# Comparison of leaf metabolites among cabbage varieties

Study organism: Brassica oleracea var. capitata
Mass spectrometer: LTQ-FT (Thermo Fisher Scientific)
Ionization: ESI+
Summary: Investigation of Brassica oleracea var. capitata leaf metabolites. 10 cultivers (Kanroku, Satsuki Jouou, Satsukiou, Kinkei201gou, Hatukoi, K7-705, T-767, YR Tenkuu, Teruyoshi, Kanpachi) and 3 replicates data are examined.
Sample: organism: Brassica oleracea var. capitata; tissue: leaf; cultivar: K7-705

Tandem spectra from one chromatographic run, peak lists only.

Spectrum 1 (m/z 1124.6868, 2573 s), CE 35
{864.454, 2};
{994.710, 2};
{995.638, 7};
{1038.623, 4};
{1065.716, 21};
{1066.635, 100};
{1067.652, 3};
{1096.743, 4};
{1105.797, 5};
{1106.685, 25}

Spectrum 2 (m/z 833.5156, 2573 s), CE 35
{317.132, 24};
{399.324, 10};
{548.923, 10};
{565.259, 13};
{572.451, 12};
{573.503, 58};
{577.229, 26};
{589.502, 10};
{714.110, 10};
{745.164, 13};
{747.587, 20};
{759.081, 23};
{781.269, 11};
{801.436, 13};
{802.216, 15};
{808.979, 37};
{809.997, 100};
{811.751, 12};
{814.274, 12};
{815.258, 25};
{816.406, 14};
{823.995, 13}

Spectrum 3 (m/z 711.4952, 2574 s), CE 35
{319.325, 3};
{336.240, 4};
{375.190, 2};
{519.396, 3};
{525.505, 5};
{545.859, 3};
{557.888, 3};
{563.192, 6};
{570.062, 5};
{577.770, 2};
{581.594, 5};
{598.295, 6};
{599.524, 100};
{603.549, 5};
{613.482, 15};
{614.350, 3};
{634.748, 2};
{679.156, 3};
{693.720, 5}

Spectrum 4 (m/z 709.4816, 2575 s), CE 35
{261.227, 3};
{275.182, 3};
{299.203, 4};
{327.379, 2};
{362.198, 5};
{397.199, 4};
{447.545, 9};
{453.512, 3};
{467.378, 10};
{471.437, 8};
{487.258, 4};
{555.764, 4};
{578.234, 4};
{579.557, 5};
{597.526, 100};
{611.289, 7};
{629.083, 3};
{629.896, 4};
{691.728, 4};
{693.625, 6}

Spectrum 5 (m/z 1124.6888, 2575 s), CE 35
{863.684, 2};
{994.585, 7};
{995.666, 6};
{1037.607, 3};
{1038.643, 4};
{1065.695, 77};
{1066.632, 100};
{1096.655, 4};
{1105.630, 19};
{1106.620, 25}

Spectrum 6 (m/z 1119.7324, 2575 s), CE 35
{652.476, 19};
{749.695, 15};
{781.318, 21};
{819.391, 15};
{853.378, 21};
{863.619, 13};
{872.256, 14};
{906.988, 15};
{974.995, 37};
{987.636, 31};
{991.641, 18};
{1000.782, 17};
{1005.766, 26};
{1006.868, 14};
{1033.693, 23};
{1050.873, 18};
{1064.562, 11};
{1075.833, 61};
{1083.816, 20};
{1091.750, 100};
{1092.624, 11};
{1101.696, 35}

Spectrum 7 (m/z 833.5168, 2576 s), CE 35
{317.389, 24};
{425.339, 10};
{571.696, 8};
{573.513, 81};
{577.145, 13};
{606.648, 8};
{670.375, 10};
{696.451, 8};
{702.341, 15};
{722.181, 11};
{745.668, 9};
{751.465, 17};
{758.688, 26};
{759.497, 35};
{801.233, 10};
{808.632, 15};
{809.429, 36};
{810.195, 100};
{810.965, 34};
{815.393, 10};
{816.195, 8};
{817.358, 8}

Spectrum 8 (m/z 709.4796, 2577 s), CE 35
{471.390, 3};
{595.547, 3};
{596.905, 19};
{597.582, 100};
{611.515, 5};
{691.355, 3}

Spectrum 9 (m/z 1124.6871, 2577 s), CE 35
{994.632, 8};
{995.667, 6};
{1037.652, 3};
{1038.593, 4};
{1065.605, 86};
{1066.607, 100};
{1095.675, 3};
{1096.633, 3};
{1105.696, 20};
{1106.660, 26}

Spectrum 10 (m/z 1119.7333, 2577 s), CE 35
{602.674, 31};
{640.561, 52};
{646.353, 31};
{652.396, 37};
{722.408, 82};
{736.569, 92};
{782.450, 48};
{785.968, 100};
{833.490, 18};
{850.612, 50};
{912.468, 20};
{925.656, 66};
{946.467, 37};
{948.485, 45};
{958.919, 39};
{963.539, 23};
{976.456, 77};
{993.549, 41};
{1029.711, 38};
{1089.000, 33};
{1091.660, 88};
{1102.109, 30}

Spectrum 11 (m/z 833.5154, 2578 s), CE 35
{293.066, 10};
{317.241, 38};
{547.227, 12};
{573.325, 100};
{634.940, 10};
{670.614, 10};
{702.591, 17};
{708.493, 14};
{742.258, 14};
{747.955, 9};
{758.778, 29};
{759.521, 17};
{775.356, 9};
{781.690, 9};
{783.358, 10};
{792.948, 11};
{801.460, 24};
{809.107, 32};
{809.967, 67};
{814.734, 32};
{815.527, 30};
{816.469, 14}

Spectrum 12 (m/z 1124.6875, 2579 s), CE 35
{863.554, 2};
{994.478, 7};
{995.631, 8};
{1037.661, 4};
{1038.619, 5};
{1065.632, 94};
{1066.585, 100};
{1095.570, 4};
{1096.638, 3};
{1105.602, 21};
{1106.617, 27}

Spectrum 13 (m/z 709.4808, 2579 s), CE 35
{561.507, 2};
{597.465, 100};
{611.367, 4}

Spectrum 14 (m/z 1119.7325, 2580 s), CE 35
{375.282, 14};
{589.556, 32};
{674.552, 27};
{701.435, 17};
{757.235, 15};
{763.186, 31};
{782.340, 42};
{796.549, 20};
{806.430, 18};
{877.330, 33};
{910.478, 93};
{930.491, 20};
{934.550, 21};
{948.833, 13};
{957.673, 14};
{971.567, 25};
{1006.497, 42};
{1008.654, 16};
{1009.367, 29};
{1013.558, 21};
{1091.726, 100};
{1092.855, 86}

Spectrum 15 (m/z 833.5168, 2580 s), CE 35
{293.115, 20};
{317.348, 56};
{515.816, 18};
{521.400, 17};
{573.415, 90};
{576.561, 15};
{595.022, 14};
{671.228, 11};
{688.377, 24};
{695.388, 12};
{721.321, 17};
{735.399, 13};
{753.459, 20};
{758.932, 14};
{780.066, 25};
{808.558, 32};
{809.605, 100};
{810.408, 18};
{811.087, 40};
{813.652, 23};
{815.943, 25};
{817.414, 16}

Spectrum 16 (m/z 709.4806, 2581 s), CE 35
{317.215, 2};
{453.040, 6};
{471.332, 4};
{499.274, 3};
{543.651, 2};
{593.495, 2};
{596.835, 16};
{597.599, 100};
{611.344, 3};
{613.537, 3};
{638.304, 4};
{691.728, 3}

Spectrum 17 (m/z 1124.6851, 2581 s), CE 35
{863.509, 3};
{994.628, 7};
{995.728, 7};
{1037.658, 3};
{1038.761, 4};
{1065.639, 74};
{1066.613, 100};
{1095.620, 3};
{1096.638, 4};
{1105.624, 16};
{1106.603, 26}

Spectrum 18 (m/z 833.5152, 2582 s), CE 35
{313.167, 19};
{316.710, 19};
{317.396, 12};
{573.381, 73};
{595.046, 11};
{671.486, 13};
{680.992, 22};
{694.930, 30};
{702.494, 17};
{736.865, 13};
{742.081, 11};
{747.199, 11};
{750.296, 24};
{751.222, 12};
{753.070, 17};
{758.688, 14};
{759.978, 15};
{801.363, 12};
{809.474, 100};
{810.525, 57};
{811.474, 10};
{815.186, 60}

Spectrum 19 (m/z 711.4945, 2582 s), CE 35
{235.255, 5};
{280.991, 3};
{301.306, 7};
{319.357, 2};
{394.444, 3};
{439.392, 3};
{442.269, 6};
{447.424, 2};
{500.287, 2};
{521.225, 4};
{539.977, 4};
{593.311, 5};
{598.681, 22};
{599.636, 100};
{613.395, 14};
{617.479, 3};
{619.550, 3};
{621.460, 3};
{631.672, 6};
{637.327, 4};
{693.288, 33};
{694.731, 4}

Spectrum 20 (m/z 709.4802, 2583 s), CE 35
{317.219, 3};
{351.736, 2};
{407.122, 2};
{447.449, 5};
{471.364, 5};
{523.458, 2};
{541.579, 2};
{559.821, 2};
{575.795, 3};
{593.560, 2};
{596.913, 31};
{597.585, 100};
{611.569, 13};
{613.276, 4};
{615.570, 2};
{623.239, 3};
{629.569, 4};
{632.488, 4};
{634.960, 3};
{655.300, 3};
{677.570, 2};
{691.460, 4}

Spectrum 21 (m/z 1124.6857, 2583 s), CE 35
{994.624, 5};
{995.653, 6};
{1038.681, 3};
{1065.654, 55};
{1066.637, 100};
{1067.622, 2};
{1095.658, 3};
{1096.647, 4};
{1105.658, 14};
{1106.696, 23}

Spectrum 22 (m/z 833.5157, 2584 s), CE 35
{260.052, 11};
{441.662, 12};
{553.655, 13};
{554.500, 39};
{573.423, 100};
{624.005, 12};
{646.029, 11};
{663.556, 11};
{671.005, 10};
{702.615, 10};
{706.015, 15};
{721.533, 12};
{735.419, 11};
{747.516, 22};
{751.726, 10};
{753.499, 23};
{759.051, 13};
{759.963, 26};
{808.718, 16};
{809.327, 58};
{809.982, 51};
{815.387, 60}

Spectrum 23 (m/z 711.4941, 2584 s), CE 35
{270.226, 2};
{317.067, 5};
{351.004, 9};
{406.239, 3};
{446.524, 5};
{469.063, 2};
{558.989, 3};
{577.593, 6};
{581.162, 4};
{599.548, 100};
{613.463, 12};
{693.467, 6}

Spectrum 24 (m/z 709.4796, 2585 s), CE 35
{299.254, 2};
{397.010, 5};
{447.361, 6};
{453.033, 3};
{464.062, 3};
{467.310, 3};
{471.223, 4};
{496.517, 2};
{500.716, 3};
{523.388, 3};
{540.437, 6};
{555.585, 4};
{596.040, 9};
{597.577, 100};
{610.829, 3};
{611.503, 24};
{614.570, 3};
{615.652, 4};
{629.584, 3};
{662.751, 4};
{690.529, 3};
{691.573, 11}

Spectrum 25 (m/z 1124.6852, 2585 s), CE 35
{864.610, 2};
{994.579, 4};
{995.545, 8};
{1038.669, 4};
{1065.660, 58};
{1066.597, 100};
{1095.629, 2};
{1096.591, 4};
{1105.818, 18};
{1106.642, 23}

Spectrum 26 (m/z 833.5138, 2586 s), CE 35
{333.410, 7};
{555.393, 8};
{573.436, 100};
{591.596, 7};
{605.296, 14};
{671.115, 22};
{688.441, 8};
{691.735, 7};
{702.155, 22};
{702.835, 9};
{735.464, 12};
{750.611, 26};
{751.519, 32};
{753.733, 8};
{758.948, 44};
{759.893, 8};
{802.452, 15};
{808.195, 11};
{809.319, 94};
{810.117, 23};
{811.160, 20};
{814.207, 11}

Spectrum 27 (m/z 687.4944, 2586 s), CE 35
{213.214, 9};
{255.061, 11};
{261.293, 10};
{305.221, 9};
{408.307, 16};
{409.275, 19};
{417.339, 20};
{524.126, 18};
{539.493, 20};
{543.553, 28};
{573.313, 14};
{575.534, 9};
{578.037, 13};
{589.429, 100};
{590.149, 24};
{601.298, 49};
{619.252, 25};
{623.641, 15};
{637.266, 9};
{641.385, 18};
{669.489, 52};
{673.506, 20}

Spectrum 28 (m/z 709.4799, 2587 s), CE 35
{579.466, 2};
{597.455, 100};
{611.429, 5};
{691.454, 3}

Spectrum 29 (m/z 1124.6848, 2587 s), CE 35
{864.571, 3};
{994.581, 3};
{995.608, 8};
{1038.601, 4};
{1065.802, 39};
{1066.637, 100};
{1096.740, 4};
{1105.753, 7};
{1106.604, 26}

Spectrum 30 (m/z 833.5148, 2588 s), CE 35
{277.282, 13};
{317.126, 47};
{573.339, 69};
{577.109, 14};
{594.779, 9};
{607.627, 16};
{680.723, 9};
{694.992, 12};
{735.491, 10};
{737.413, 10};
{751.536, 13};
{758.892, 27};
{797.417, 12};
{808.314, 11};
{809.806, 100};
{810.614, 73};
{814.454, 30};
{815.289, 19};
{815.996, 15};
{818.950, 22};
{824.442, 25};
{825.539, 19}
